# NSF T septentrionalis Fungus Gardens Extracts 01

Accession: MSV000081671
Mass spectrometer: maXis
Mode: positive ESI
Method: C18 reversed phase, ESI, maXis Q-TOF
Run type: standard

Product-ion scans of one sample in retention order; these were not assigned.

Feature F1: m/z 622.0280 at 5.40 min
{"peaks": [[201.161, 13.1], [240.862, 12.8], [276.967, 9.4], [320.753, 11.6], [353.306, 11.0], [411.987, 10.3], [476.013, 9.8], [478.933, 13.6], [483.209, 10.0], [622.026, 100.0]]}

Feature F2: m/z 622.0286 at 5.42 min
{"peaks": [[252.066, 13.6], [275.009, 13.0], [349.964, 13.4], [354.920, 15.1], [453.462, 16.4], [477.980, 10.8], [489.503, 14.2], [523.950, 10.7], [540.023, 16.7], [622.030, 100.0]]}

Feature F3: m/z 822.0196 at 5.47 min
{"peaks": [[221.160, 9.4], [281.102, 14.0], [293.052, 10.3], [479.008, 9.3], [484.083, 8.8], [541.693, 12.3], [652.895, 15.7], [668.798, 9.4], [782.599, 10.0], [822.014, 100.0]]}

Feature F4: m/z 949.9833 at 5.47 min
{"peaks": [[355.148, 15.8], [552.980, 16.7], [597.793, 20.2], [658.741, 16.3], [720.890, 15.8], [788.823, 16.1], [792.073, 23.9], [922.013, 100.0], [940.972, 25.1], [946.002, 21.6]]}

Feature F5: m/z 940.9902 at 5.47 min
{"peaks": [[266.954, 61.1], [338.908, 71.4], [432.484, 95.2], [480.484, 68.3], [489.482, 100.0], [517.040, 64.3], [578.911, 77.8], [592.436, 85.7], [626.490, 54.0], [715.939, 65.1]]}

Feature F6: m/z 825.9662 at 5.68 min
{"peaks": [[185.000, 3.6], [268.963, 2.6], [275.121, 3.3], [282.835, 3.3], [377.891, 3.1], [381.963, 3.0], [653.030, 3.8], [779.943, 3.0], [822.012, 8.0], [825.968, 100.0]]}

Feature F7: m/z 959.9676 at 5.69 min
{"peaks": [[505.941, 9.6], [600.963, 7.8], [650.362, 8.1], [674.879, 8.4], [702.552, 9.2], [728.080, 8.2], [783.288, 8.0], [902.960, 8.4], [935.355, 10.6], [957.986, 100.0]]}

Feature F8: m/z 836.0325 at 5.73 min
{"peaks": [[344.960, 21.8], [363.038, 18.3], [564.975, 17.4], [571.238, 14.5], [636.758, 12.9], [675.991, 24.6], [790.429, 13.8], [808.008, 100.0], [809.010, 17.4], [836.030, 70.9]]}

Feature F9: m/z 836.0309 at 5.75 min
{"peaks": [[389.984, 7.2], [519.085, 7.9], [674.837, 6.6], [684.037, 7.3], [693.996, 11.1], [696.949, 7.3], [808.002, 75.2], [808.998, 10.3], [834.387, 6.8], [836.029, 100.0]]}

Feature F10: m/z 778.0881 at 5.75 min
{"peaks": [[227.087, 9.0], [251.037, 11.0], [407.948, 10.0], [429.191, 10.6], [577.083, 9.7], [671.017, 8.9], [693.990, 100.0], [695.003, 32.2], [733.942, 9.8], [759.078, 9.2]]}

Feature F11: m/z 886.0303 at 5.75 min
{"peaks": [[380.863, 7.5], [382.908, 7.3], [540.848, 8.7], [640.989, 10.4], [683.239, 9.0], [723.009, 7.5], [779.402, 9.7], [843.581, 7.4], [843.981, 100.0], [844.975, 18.0]]}

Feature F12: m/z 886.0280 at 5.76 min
{"peaks": [[319.187, 7.9], [572.991, 6.4], [656.601, 6.8], [712.974, 6.4], [770.022, 8.9], [771.005, 6.3], [843.980, 100.0], [844.995, 19.6], [846.000, 14.2], [847.967, 6.4]]}

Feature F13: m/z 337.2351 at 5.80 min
{"peaks": [[195.111, 13.2], [208.061, 15.1], [210.046, 13.4], [214.991, 12.4], [229.076, 9.7], [249.982, 9.9], [283.121, 10.8], [285.169, 11.0], [319.190, 10.2], [337.234, 100.0]]}

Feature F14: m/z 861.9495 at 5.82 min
{"peaks": [[210.848, 14.5], [325.274, 17.6], [405.083, 16.7], [458.843, 18.6], [507.726, 14.1], [530.937, 14.1], [600.880, 14.9], [679.000, 15.7], [827.654, 14.3], [861.954, 100.0]]}

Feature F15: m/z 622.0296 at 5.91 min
{"peaks": [[249.110, 15.4], [251.943, 15.2], [336.964, 17.4], [344.890, 13.0], [345.031, 16.9], [402.892, 13.8], [404.829, 20.8], [475.989, 13.7], [603.053, 17.8], [622.030, 100.0]]}

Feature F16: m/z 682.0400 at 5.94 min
{"peaks": [[170.862, 10.1], [252.974, 9.4], [414.912, 15.5], [449.982, 14.4], [499.027, 10.6], [518.465, 11.2], [597.947, 100.0], [599.951, 59.4], [679.463, 22.3], [680.463, 19.7]]}

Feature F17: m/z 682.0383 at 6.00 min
{"peaks": [[374.733, 11.7], [408.998, 12.1], [424.958, 12.6], [555.903, 12.9], [585.025, 11.4], [597.945, 100.0], [599.937, 31.6], [600.958, 11.5], [614.036, 12.9], [679.449, 19.1]]}

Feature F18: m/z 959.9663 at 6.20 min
{"peaks": [[319.220, 10.0], [336.987, 9.6], [337.103, 9.7], [338.903, 9.4], [498.494, 9.4], [596.808, 9.0], [701.676, 9.0], [701.852, 12.4], [815.379, 12.2], [957.998, 100.0]]}

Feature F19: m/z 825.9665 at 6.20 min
{"peaks": [[364.999, 2.4], [566.671, 2.5], [573.245, 3.0], [581.929, 8.2], [623.402, 3.3], [623.863, 2.5], [678.725, 2.5], [693.944, 4.9], [822.013, 6.5], [825.968, 100.0]]}

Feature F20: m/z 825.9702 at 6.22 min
{"peaks": [[279.121, 4.3], [562.931, 3.1], [581.935, 3.5], [693.924, 3.4], [766.954, 3.4], [768.972, 3.6], [783.949, 4.2], [822.009, 6.3], [823.027, 8.3], [825.963, 100.0]]}

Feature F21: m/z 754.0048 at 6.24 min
{"peaks": [[579.940, 8.4], [711.957, 100.0], [712.953, 15.6], [713.954, 43.4], [736.628, 4.0]]}

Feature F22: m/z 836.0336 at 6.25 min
{"peaks": [[316.971, 11.8], [366.959, 10.2], [524.981, 11.5], [526.690, 16.7], [555.942, 18.7], [629.331, 11.8], [781.002, 10.2], [807.998, 48.7], [809.004, 24.5], [836.032, 100.0]]}

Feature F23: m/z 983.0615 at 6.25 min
{"peaks": [[183.145, 11.9], [455.866, 11.5], [501.306, 11.5], [553.508, 13.9], [651.821, 11.1], [848.795, 14.1], [919.008, 13.3], [922.011, 100.0], [923.004, 32.9], [924.894, 13.3]]}

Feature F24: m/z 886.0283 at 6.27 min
{"peaks": [[443.036, 13.4], [552.966, 12.3], [608.623, 8.2], [609.218, 8.6], [643.084, 8.5], [647.538, 8.9], [779.104, 9.1], [843.987, 100.0], [844.990, 14.8], [862.401, 8.7]]}

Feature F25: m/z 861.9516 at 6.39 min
{"peaks": [[256.908, 10.5], [407.163, 10.9], [425.191, 8.9], [452.916, 9.0], [502.134, 10.7], [521.132, 10.0], [666.785, 15.2], [689.117, 11.3], [780.957, 12.0], [861.951, 100.0]]}

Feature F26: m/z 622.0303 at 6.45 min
{"peaks": [[339.210, 11.2], [399.800, 11.2], [407.257, 12.4], [455.007, 10.7], [475.995, 14.5], [480.734, 11.8], [539.996, 15.2], [549.240, 14.9], [558.021, 16.3], [622.028, 100.0]]}

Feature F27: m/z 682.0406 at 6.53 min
{"peaks": [[337.107, 11.4], [389.004, 12.3], [413.264, 11.7], [433.824, 10.5], [447.238, 12.3], [469.191, 10.5], [496.120, 12.5], [513.966, 13.7], [597.942, 100.0], [636.075, 12.9]]}

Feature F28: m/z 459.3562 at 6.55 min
{"peaks": [[232.967, 6.9], [312.994, 14.2], [326.960, 7.2], [328.988, 6.3], [357.012, 7.2], [365.005, 7.3], [406.881, 7.2], [437.970, 8.8], [442.849, 6.4], [459.350, 100.0]]}

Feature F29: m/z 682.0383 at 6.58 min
{"peaks": [[223.103, 14.7], [371.918, 14.9], [431.155, 15.3], [514.592, 15.3], [597.946, 100.0], [598.939, 16.0], [599.946, 37.6], [628.041, 17.8], [646.664, 16.6], [661.121, 15.1]]}

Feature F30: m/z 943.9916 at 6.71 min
{"peaks": [[162.996, 7.3], [435.182, 8.0], [442.474, 7.9], [633.550, 10.7], [668.107, 7.4], [712.352, 8.7], [719.552, 7.0], [845.799, 7.8], [873.976, 7.5], [943.999, 100.0]]}

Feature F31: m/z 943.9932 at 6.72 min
{"peaks": [[281.059, 13.9], [400.997, 12.7], [433.477, 14.6], [567.741, 15.4], [576.217, 13.4], [648.082, 17.0], [674.920, 18.2], [693.834, 16.2], [704.232, 12.3], [943.985, 100.0]]}

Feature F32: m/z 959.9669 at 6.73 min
{"peaks": [[254.834, 11.9], [420.837, 8.0], [474.878, 8.0], [489.943, 14.3], [544.662, 8.2], [581.340, 8.6], [713.045, 11.8], [957.999, 100.0], [958.287, 10.9], [959.957, 8.6]]}

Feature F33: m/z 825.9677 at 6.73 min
{"peaks": [[315.080, 6.0], [378.797, 3.4], [398.079, 3.3], [424.654, 3.1], [507.234, 3.9], [557.827, 3.5], [699.044, 4.2], [783.922, 4.0], [822.009, 4.7], [825.967, 100.0]]}

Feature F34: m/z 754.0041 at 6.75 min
{"peaks": [[368.992, 4.3], [709.032, 6.0], [711.959, 100.0], [712.969, 12.1], [713.954, 28.8], [714.959, 7.0]]}

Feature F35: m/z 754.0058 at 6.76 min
{"peaks": [[711.958, 100.0], [712.958, 12.9], [713.950, 26.2]]}

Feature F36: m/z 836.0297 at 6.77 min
{"peaks": [[297.113, 15.4], [500.686, 12.9], [511.921, 13.3], [516.720, 15.6], [631.896, 11.2], [663.088, 10.3], [807.997, 100.0], [808.999, 30.6], [809.996, 12.4], [836.027, 75.6]]}

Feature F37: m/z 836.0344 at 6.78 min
{"peaks": [[262.086, 11.7], [299.161, 10.3], [308.191, 8.6], [330.806, 8.3], [567.141, 8.2], [673.891, 11.7], [675.969, 11.7], [677.200, 8.3], [808.005, 100.0], [836.029, 60.7]]}

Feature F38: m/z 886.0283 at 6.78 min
{"peaks": [[214.880, 10.4], [338.791, 13.4], [448.267, 10.0], [622.849, 12.0], [637.854, 11.0], [662.886, 14.8], [733.060, 12.1], [774.974, 13.4], [843.990, 100.0], [844.992, 17.9]]}

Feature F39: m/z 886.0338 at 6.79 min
{"peaks": [[226.826, 12.2], [297.950, 11.9], [408.933, 10.8], [489.170, 10.9], [558.022, 11.1], [660.813, 11.7], [666.546, 13.1], [843.973, 100.0], [844.979, 19.5], [867.028, 11.1]]}

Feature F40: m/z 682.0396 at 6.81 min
{"peaks": [[215.131, 18.4], [244.968, 17.0], [465.864, 20.5], [523.128, 21.3], [537.173, 16.8], [565.135, 15.4], [583.418, 15.8], [585.886, 18.7], [597.949, 100.0], [598.958, 20.3]]}

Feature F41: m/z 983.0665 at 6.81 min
{"peaks": [[283.008, 10.8], [440.442, 11.7], [480.833, 7.1], [512.555, 7.9], [750.527, 7.0], [777.054, 8.3], [788.565, 10.0], [922.011, 100.0], [923.008, 13.0], [924.080, 7.8]]}

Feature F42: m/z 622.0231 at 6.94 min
{"peaks": [[181.019, 10.5], [225.958, 13.6], [313.003, 10.9], [326.883, 13.0], [423.022, 14.7], [478.009, 12.4], [479.969, 10.9], [539.991, 13.3], [541.463, 10.5], [622.025, 100.0]]}

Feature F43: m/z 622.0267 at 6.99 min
{"peaks": [[272.210, 13.0], [292.090, 13.1], [301.134, 12.1], [335.186, 15.6], [424.735, 14.1], [458.002, 10.8], [466.834, 12.3], [487.045, 11.5], [540.005, 21.1], [622.032, 100.0]]}

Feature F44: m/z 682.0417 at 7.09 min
{"peaks": [[357.204, 13.1], [394.820, 12.9], [397.182, 17.4], [470.952, 12.7], [497.053, 16.0], [502.114, 12.7], [535.013, 17.6], [569.392, 14.9], [597.945, 100.0], [599.951, 36.8]]}

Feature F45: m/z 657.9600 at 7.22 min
{"peaks": [[202.079, 16.8], [205.096, 19.5], [210.143, 17.7], [255.053, 17.7], [283.268, 18.8], [339.216, 15.6], [410.885, 19.0], [539.026, 16.3], [615.910, 100.0], [617.914, 21.5]]}

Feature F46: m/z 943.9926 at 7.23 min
{"peaks": [[199.023, 7.8], [296.982, 7.9], [409.301, 7.9], [527.956, 10.2], [580.743, 9.6], [592.989, 12.6], [647.322, 8.7], [733.943, 10.3], [871.002, 7.4], [943.994, 100.0]]}

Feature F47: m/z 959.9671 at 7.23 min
{"peaks": [[462.864, 12.1], [487.143, 15.9], [531.279, 12.1], [542.895, 14.8], [548.552, 11.8], [650.335, 11.6], [689.412, 13.4], [711.323, 11.8], [714.877, 12.1], [957.996, 100.0]]}

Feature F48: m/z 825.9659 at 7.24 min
{"peaks": [[258.861, 4.3], [460.943, 5.1], [468.971, 4.9], [506.785, 4.6], [530.794, 4.6], [580.863, 5.0], [665.725, 4.9], [701.939, 4.4], [822.013, 7.8], [825.966, 100.0]]}

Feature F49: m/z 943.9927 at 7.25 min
{"peaks": [[330.967, 22.6], [412.941, 10.8], [544.363, 14.6], [546.773, 13.2], [562.539, 10.9], [599.517, 16.0], [603.979, 17.2], [784.648, 11.1], [865.249, 14.9], [944.001, 100.0]]}

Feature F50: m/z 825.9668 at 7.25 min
{"peaks": [[306.754, 4.8], [592.118, 3.9], [626.513, 4.2], [689.984, 3.6], [693.949, 3.4], [695.948, 4.3], [743.032, 3.3], [774.948, 3.8], [822.019, 6.6], [825.969, 100.0]]}

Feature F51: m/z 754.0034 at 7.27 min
{"peaks": [[317.804, 4.2], [359.037, 4.1], [417.290, 4.0], [711.960, 100.0], [712.957, 15.9], [713.954, 39.4], [714.984, 4.4]]}

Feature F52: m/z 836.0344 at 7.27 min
{"peaks": [[313.275, 19.5], [369.359, 14.1], [395.169, 13.5], [399.841, 15.6], [572.290, 14.1], [597.283, 14.0], [634.980, 14.6], [640.886, 12.1], [807.998, 98.5], [836.030, 100.0]]}

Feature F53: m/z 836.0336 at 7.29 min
{"peaks": [[432.898, 14.3], [509.451, 12.1], [525.111, 12.0], [552.751, 11.8], [632.886, 11.8], [642.696, 13.8], [650.948, 13.5], [706.827, 12.1], [760.435, 13.8], [808.003, 100.0]]}

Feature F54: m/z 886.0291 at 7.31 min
{"peaks": [[391.238, 16.5], [393.104, 14.5], [416.029, 10.8], [523.026, 11.2], [564.622, 11.6], [669.890, 12.9], [811.214, 13.1], [831.031, 10.6], [843.989, 100.0], [844.983, 27.3]]}

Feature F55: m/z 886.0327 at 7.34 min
{"peaks": [[318.945, 10.2], [328.903, 12.1], [330.079, 9.0], [494.330, 11.5], [544.019, 12.8], [675.698, 9.2], [843.976, 100.0], [844.984, 24.6], [845.976, 14.2], [882.576, 9.9]]}

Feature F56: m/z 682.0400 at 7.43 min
{"peaks": [[265.132, 12.8], [404.020, 10.6], [405.019, 9.0], [467.923, 12.6], [523.953, 10.5], [556.576, 13.0], [597.947, 100.0], [598.954, 10.2], [599.939, 23.5], [678.415, 9.4]]}

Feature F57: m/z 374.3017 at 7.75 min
{"peaks": [[217.128, 13.8], [226.026, 9.9], [264.100, 14.0], [276.972, 11.1], [313.187, 13.4], [321.199, 18.9], [341.005, 11.7], [374.304, 100.0]]}

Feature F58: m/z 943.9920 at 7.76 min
{"peaks": [[370.869, 14.5], [388.262, 15.4], [434.664, 15.8], [449.854, 12.7], [510.829, 13.1], [654.847, 12.5], [676.446, 10.7], [704.919, 11.3], [826.545, 14.0], [943.992, 100.0]]}

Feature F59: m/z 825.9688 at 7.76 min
{"peaks": [[245.890, 3.9], [366.710, 3.9], [485.847, 3.9], [581.115, 3.7], [693.948, 3.7], [693.989, 4.0], [711.944, 4.4], [823.017, 6.8], [824.035, 6.1], [825.964, 100.0]]}

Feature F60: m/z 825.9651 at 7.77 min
{"peaks": [[263.901, 3.5], [380.233, 3.3], [381.024, 4.7], [554.869, 4.1], [561.914, 3.8], [586.934, 4.0], [745.011, 3.9], [811.400, 4.7], [822.020, 9.9], [825.975, 100.0]]}

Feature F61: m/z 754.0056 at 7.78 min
{"peaks": [[321.163, 5.7], [523.926, 5.7], [574.205, 5.6], [578.082, 6.2], [579.927, 11.8], [638.296, 5.9], [711.958, 100.0], [712.949, 18.9], [713.957, 31.7], [714.942, 9.9]]}

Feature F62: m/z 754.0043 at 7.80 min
{"peaks": [[376.726, 4.5], [711.959, 100.0], [712.964, 17.2], [713.964, 19.6]]}

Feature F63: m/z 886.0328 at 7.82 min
{"peaks": [[394.848, 13.8], [461.739, 12.4], [485.125, 17.4], [524.545, 9.6], [612.697, 10.3], [654.864, 10.2], [656.048, 10.4], [843.979, 100.0], [844.998, 14.5], [845.998, 10.2]]}

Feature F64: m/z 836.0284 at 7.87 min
{"peaks": [[217.102, 9.9], [344.234, 10.3], [384.724, 8.8], [424.681, 17.3], [426.701, 9.3], [520.264, 9.5], [535.328, 10.5], [568.646, 9.0], [808.001, 100.0], [836.041, 53.2]]}

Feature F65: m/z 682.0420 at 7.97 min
{"peaks": [[204.062, 9.6], [227.104, 13.9], [238.854, 12.5], [261.123, 11.2], [359.027, 11.7], [445.914, 12.2], [574.985, 13.3], [597.950, 100.0], [599.950, 18.1], [626.091, 13.5]]}

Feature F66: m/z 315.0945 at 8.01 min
{"peaks": [[207.033, 20.1], [225.043, 61.1], [265.018, 46.3], [266.999, 74.5], [268.998, 25.6], [281.052, 18.2], [283.030, 100.0], [284.031, 21.6], [299.062, 39.0], [300.061, 26.9]]}

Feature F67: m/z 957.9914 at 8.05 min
{"peaks": [[260.154, 8.8], [304.906, 8.5], [399.799, 8.2], [516.174, 8.1], [554.015, 11.4], [579.890, 10.0], [580.659, 10.0], [639.053, 8.1], [813.234, 8.5], [957.997, 100.0]]}

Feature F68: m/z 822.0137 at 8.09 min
{"peaks": [[223.032, 52.8], [314.775, 45.9], [453.127, 54.8], [472.664, 47.1], [557.081, 65.0], [565.118, 45.9], [641.180, 62.4], [693.943, 100.0], [711.953, 56.7], [783.922, 64.3]]}

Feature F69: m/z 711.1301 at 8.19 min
{"peaks": [[260.830, 12.9], [359.051, 11.4], [361.016, 22.5], [372.788, 12.3], [403.982, 12.7], [416.045, 18.4], [432.799, 14.7], [476.989, 10.9], [709.463, 11.7], [711.135, 100.0]]}

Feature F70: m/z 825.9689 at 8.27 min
{"peaks": [[167.993, 4.5], [270.863, 4.6], [304.885, 4.7], [316.961, 6.7], [487.004, 4.6], [581.937, 4.5], [634.693, 4.3], [771.640, 5.0], [788.278, 4.6], [825.966, 100.0]]}

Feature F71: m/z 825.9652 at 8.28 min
{"peaks": [[339.217, 4.5], [415.007, 4.3], [429.241, 5.6], [498.059, 5.1], [521.822, 3.7], [575.494, 5.2], [633.580, 4.7], [664.993, 4.2], [783.942, 6.3], [825.970, 100.0]]}

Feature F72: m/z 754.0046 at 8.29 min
{"peaks": [[373.217, 4.6], [415.265, 4.4], [431.692, 4.0], [434.693, 5.0], [492.688, 4.6], [579.935, 8.4], [707.992, 4.1], [711.961, 100.0], [712.957, 10.3], [713.960, 33.0]]}

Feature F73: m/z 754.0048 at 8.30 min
{"peaks": [[206.960, 4.3], [308.902, 5.5], [514.942, 5.1], [579.940, 15.4], [582.998, 6.6], [587.856, 4.1], [709.027, 4.6], [711.957, 100.0], [712.968, 9.0], [713.953, 31.1]]}

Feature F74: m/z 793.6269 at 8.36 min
{"peaks": [[206.150, 12.4], [221.176, 17.4], [236.161, 33.7], [250.177, 100.0], [251.177, 19.3], [266.173, 43.4], [267.179, 10.3], [362.303, 12.2], [406.292, 15.1], [407.303, 9.2]]}

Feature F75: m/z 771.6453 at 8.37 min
{"peaks": [[173.131, 34.4], [175.146, 30.2], [191.142, 68.3], [193.160, 100.0], [199.194, 47.9], [209.149, 22.9], [209.178, 50.5], [211.167, 38.5], [227.185, 24.4], [228.200, 85.7]]}

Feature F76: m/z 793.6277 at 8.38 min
{"peaks": [[192.137, 8.7], [206.153, 10.4], [221.174, 13.7], [236.162, 27.9], [250.178, 100.0], [251.181, 14.1], [266.174, 26.0], [362.303, 14.0], [406.293, 11.3], [408.311, 7.3]]}

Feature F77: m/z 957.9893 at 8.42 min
{"peaks": [[236.161, 11.7], [308.118, 11.1], [311.880, 11.8], [384.973, 10.3], [428.245, 14.2], [436.769, 12.3], [515.031, 14.2], [599.227, 10.3], [841.067, 10.7], [957.980, 100.0]]}

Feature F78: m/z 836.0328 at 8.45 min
{"peaks": [[233.883, 14.6], [244.192, 13.0], [266.235, 17.6], [315.163, 10.4], [472.045, 11.8], [478.151, 11.2], [505.256, 11.9], [808.002, 100.0], [833.083, 10.3], [836.029, 73.2]]}

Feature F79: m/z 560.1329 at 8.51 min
{"peaks": [[223.067, 14.4], [225.058, 30.9], [226.050, 12.0], [287.009, 22.3], [300.070, 18.6], [302.058, 12.5], [357.072, 23.1], [358.068, 29.8], [359.068, 22.9], [560.133, 100.0]]}

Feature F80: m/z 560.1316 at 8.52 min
{"peaks": [[226.048, 14.9], [227.041, 18.8], [228.041, 11.3], [287.015, 12.2], [288.003, 13.3], [300.064, 12.5], [302.056, 14.5], [357.068, 18.6], [358.069, 10.9], [560.133, 100.0]]}

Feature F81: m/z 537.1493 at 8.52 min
{"peaks": [[223.066, 18.3], [225.039, 18.7], [227.022, 14.2], [267.002, 39.1], [285.010, 67.0], [287.010, 20.3], [299.061, 34.0], [355.071, 100.0], [356.070, 20.8], [373.087, 13.9]]}

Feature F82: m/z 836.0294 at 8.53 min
{"peaks": [[312.990, 17.7], [346.071, 18.4], [373.151, 19.1], [589.150, 20.1], [696.412, 18.4], [744.210, 20.9], [781.524, 20.6], [790.010, 17.9], [808.005, 100.0], [809.015, 34.6]]}

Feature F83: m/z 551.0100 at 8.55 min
{"peaks": [[223.066, 17.8], [225.047, 16.1], [267.000, 8.9], [281.046, 8.0], [297.083, 15.3], [299.064, 25.8], [355.071, 100.0], [356.070, 12.9], [371.117, 8.0], [373.078, 9.4]]}

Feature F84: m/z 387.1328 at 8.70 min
{"peaks": [[207.029, 6.2], [267.002, 12.5], [281.048, 26.0], [282.048, 17.7], [283.039, 15.2], [298.682, 6.5], [299.060, 100.0], [300.062, 28.9], [302.053, 8.0], [317.070, 8.5]]}

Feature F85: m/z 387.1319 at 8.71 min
{"peaks": [[225.042, 10.2], [281.051, 15.5], [283.031, 12.8], [299.061, 100.0], [300.059, 14.3], [301.058, 15.8]]}

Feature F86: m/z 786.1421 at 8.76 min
{"peaks": [[184.074, 33.3], [223.060, 23.1], [282.058, 27.5], [301.096, 35.5], [420.974, 22.3], [521.478, 22.6], [619.520, 31.9], [749.362, 24.0], [750.024, 24.2], [786.151, 100.0]]}

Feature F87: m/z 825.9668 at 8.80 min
{"peaks": [[274.017, 4.6], [274.962, 4.4], [280.821, 4.3], [339.777, 5.5], [342.781, 3.9], [556.994, 4.5], [587.496, 3.8], [609.142, 3.3], [823.583, 3.3], [825.971, 100.0]]}

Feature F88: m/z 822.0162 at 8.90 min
{"peaks": [[308.198, 24.4], [488.694, 22.8], [494.169, 25.7], [549.480, 23.8], [568.301, 22.8], [702.931, 22.4], [711.966, 50.1], [726.969, 19.5], [733.455, 28.7], [822.014, 100.0]]}

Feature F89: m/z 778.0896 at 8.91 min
{"peaks": [[274.977, 4.2], [302.821, 4.0], [332.946, 4.2], [429.957, 5.3], [435.352, 4.3], [561.958, 13.3], [693.992, 100.0], [694.999, 15.2], [717.640, 4.4]]}

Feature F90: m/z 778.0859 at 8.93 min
{"peaks": [[184.082, 10.4], [267.926, 5.5], [382.033, 5.0], [423.120, 4.6], [475.010, 6.9], [477.046, 4.2], [490.653, 4.4], [693.993, 100.0], [694.069, 6.7], [694.996, 22.0]]}

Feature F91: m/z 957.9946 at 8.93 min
{"peaks": [[326.209, 10.9], [522.881, 9.7], [580.606, 12.0], [594.442, 9.7], [633.148, 9.7], [636.994, 9.1], [696.140, 10.9], [753.518, 10.1], [819.056, 8.8], [957.986, 100.0]]}

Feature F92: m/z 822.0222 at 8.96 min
{"peaks": [[305.155, 12.5], [361.762, 11.1], [375.200, 18.9], [462.952, 11.7], [489.237, 13.2], [607.516, 12.6], [795.576, 12.1], [801.518, 15.5], [803.443, 17.4], [822.012, 100.0]]}

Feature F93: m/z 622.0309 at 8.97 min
{"peaks": [[280.805, 16.9], [399.177, 11.5], [425.126, 12.7], [438.296, 15.4], [472.398, 15.3], [494.331, 17.9], [519.053, 13.1], [560.493, 12.0], [619.448, 14.9], [622.032, 100.0]]}

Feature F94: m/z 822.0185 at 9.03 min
{"peaks": [[419.367, 46.3], [466.698, 58.2], [575.885, 45.8], [577.966, 39.0], [706.098, 55.9], [707.037, 43.5], [805.611, 55.4], [818.525, 50.8], [819.752, 48.0], [822.013, 100.0]]}

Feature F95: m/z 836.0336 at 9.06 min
{"peaks": [[190.904, 12.6], [226.089, 11.8], [289.185, 13.7], [439.238, 13.2], [677.346, 11.5], [697.041, 13.5], [732.373, 16.5], [807.998, 100.0], [808.991, 41.8], [836.034, 83.7]]}

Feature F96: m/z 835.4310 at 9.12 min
{"peaks": [[317.084, 14.2], [429.211, 100.0], [430.214, 22.8], [431.212, 9.6], [808.004, 7.3]]}

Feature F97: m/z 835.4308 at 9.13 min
{"peaks": [[240.093, 8.0], [317.054, 8.9], [317.085, 27.2], [429.214, 100.0], [430.223, 26.9], [431.211, 13.8], [432.221, 6.6], [553.372, 8.1], [746.321, 7.1], [807.996, 33.0]]}

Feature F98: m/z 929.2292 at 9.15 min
{"peaks": [[299.070, 31.2], [355.073, 100.0], [356.073, 40.9], [357.070, 59.1], [359.030, 46.9], [360.030, 29.6], [372.103, 36.4], [373.093, 35.1], [429.093, 32.4], [929.231, 97.6]]}

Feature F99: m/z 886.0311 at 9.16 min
{"peaks": [[239.098, 18.4], [267.122, 13.6], [387.708, 17.6], [480.987, 17.2], [606.157, 15.2], [613.402, 13.6], [669.279, 20.6], [768.996, 14.9], [843.987, 100.0], [844.965, 25.4]]}

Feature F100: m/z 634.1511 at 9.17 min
{"peaks": [[202.143, 40.8], [208.035, 62.0], [225.078, 51.4], [227.036, 63.1], [267.001, 54.2], [302.055, 40.2], [302.085, 40.8], [355.074, 44.7], [357.074, 100.0], [362.025, 59.2]]}

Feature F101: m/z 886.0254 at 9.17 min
{"peaks": [[193.082, 12.5], [198.867, 13.7], [249.881, 10.8], [262.875, 11.5], [467.169, 11.1], [513.791, 11.2], [607.020, 12.8], [718.315, 12.1], [843.983, 100.0], [844.992, 22.8]]}

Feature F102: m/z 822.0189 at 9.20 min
{"peaks": [[209.108, 15.6], [321.244, 15.2], [367.179, 13.9], [581.944, 13.7], [602.479, 18.3], [652.375, 15.4], [711.646, 13.3], [729.172, 15.8], [805.376, 20.4], [822.013, 100.0]]}

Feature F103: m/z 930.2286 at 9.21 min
{"peaks": [[299.065, 26.8], [300.065, 24.8], [301.058, 22.5], [355.070, 25.9], [356.068, 33.3], [357.063, 52.1], [358.064, 22.9], [359.034, 26.2], [371.101, 27.0], [930.227, 100.0]]}

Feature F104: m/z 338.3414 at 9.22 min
{"peaks": [[191.184, 40.0], [195.176, 42.9], [198.186, 37.5], [209.187, 39.4], [226.215, 37.4], [296.333, 80.9], [303.300, 72.6], [320.331, 65.6], [321.319, 54.6], [338.339, 100.0]]}

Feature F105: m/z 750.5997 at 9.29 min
{"peaks": [[301.138, 11.1], [413.265, 100.0], [414.266, 23.1], [415.271, 5.4], [711.953, 9.1]]}

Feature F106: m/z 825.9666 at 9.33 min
{"peaks": [[223.141, 4.4], [252.983, 4.9], [305.121, 5.3], [308.307, 4.7], [391.289, 4.7], [417.247, 6.4], [602.513, 6.4], [823.556, 5.7], [824.032, 4.4], [825.967, 100.0]]}

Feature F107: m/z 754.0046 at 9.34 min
{"peaks": [[217.100, 4.3], [227.020, 4.7], [413.266, 40.3], [414.271, 24.5], [416.035, 4.5], [603.880, 4.3], [711.960, 100.0], [712.963, 11.9], [713.950, 35.2], [714.955, 5.0]]}

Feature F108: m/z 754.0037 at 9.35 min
{"peaks": [[265.914, 4.1], [351.950, 4.3], [361.304, 4.3], [397.011, 4.5], [413.266, 27.3], [414.269, 9.4], [415.276, 6.5], [711.960, 100.0], [712.963, 7.8], [713.961, 27.4]]}

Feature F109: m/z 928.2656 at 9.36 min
{"peaks": [[281.051, 25.1], [299.061, 28.9], [355.071, 100.0], [356.074, 59.9], [357.073, 40.7], [359.027, 21.6], [429.089, 31.5], [430.090, 24.0], [924.025, 70.7], [925.022, 26.7]]}

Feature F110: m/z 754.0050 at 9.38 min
{"peaks": [[366.821, 4.1], [413.266, 5.4], [711.954, 100.0], [712.033, 4.5], [712.956, 13.7], [713.958, 27.4], [714.965, 6.9]]}

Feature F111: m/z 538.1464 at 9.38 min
{"peaks": [[207.033, 19.0], [223.063, 48.8], [224.063, 14.9], [225.048, 72.4], [239.095, 18.7], [281.053, 25.3], [282.274, 16.7], [299.059, 100.0], [301.063, 14.1], [313.922, 17.6]]}

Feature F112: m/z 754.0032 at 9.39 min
{"peaks": [[338.761, 4.8], [392.319, 5.5], [441.737, 4.5], [479.237, 5.0], [675.986, 7.7], [679.450, 4.7], [711.959, 100.0], [712.951, 18.6], [713.958, 27.4], [714.079, 6.2]]}

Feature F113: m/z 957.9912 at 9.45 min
{"peaks": [[222.081, 13.0], [227.099, 11.5], [249.185, 12.8], [285.815, 11.1], [342.776, 10.6], [369.162, 9.2], [398.306, 13.2], [587.551, 9.3], [881.210, 11.4], [957.992, 100.0]]}

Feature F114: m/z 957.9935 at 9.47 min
{"peaks": [[203.143, 17.3], [365.126, 10.7], [401.247, 14.1], [442.931, 11.2], [560.946, 14.2], [668.694, 14.9], [736.781, 10.9], [895.855, 14.9], [899.034, 11.8], [957.992, 100.0]]}

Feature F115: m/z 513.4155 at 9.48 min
{"peaks": [[189.100, 14.2], [291.230, 11.5], [293.013, 17.1], [350.246, 15.6], [373.050, 14.4], [383.323, 11.3], [403.829, 12.7], [493.270, 13.0], [510.842, 13.4], [513.413, 100.0]]}

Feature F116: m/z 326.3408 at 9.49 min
{"peaks": [[194.007, 8.9], [200.199, 11.0], [226.127, 7.6], [229.134, 7.6], [324.227, 6.3], [326.343, 100.0]]}

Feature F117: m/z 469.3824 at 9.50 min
{"peaks": [[184.884, 10.2], [190.915, 22.1], [207.102, 6.6], [213.006, 7.4], [247.067, 5.6], [334.219, 7.4], [369.178, 9.8], [377.788, 6.7], [467.446, 6.1], [469.386, 100.0]]}

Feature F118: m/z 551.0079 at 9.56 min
{"peaks": [[213.161, 53.3], [295.108, 66.3], [355.068, 52.7], [385.466, 69.8], [397.958, 61.6], [441.976, 55.6], [471.987, 51.5], [472.992, 100.0], [532.511, 50.3], [548.491, 82.3]]}
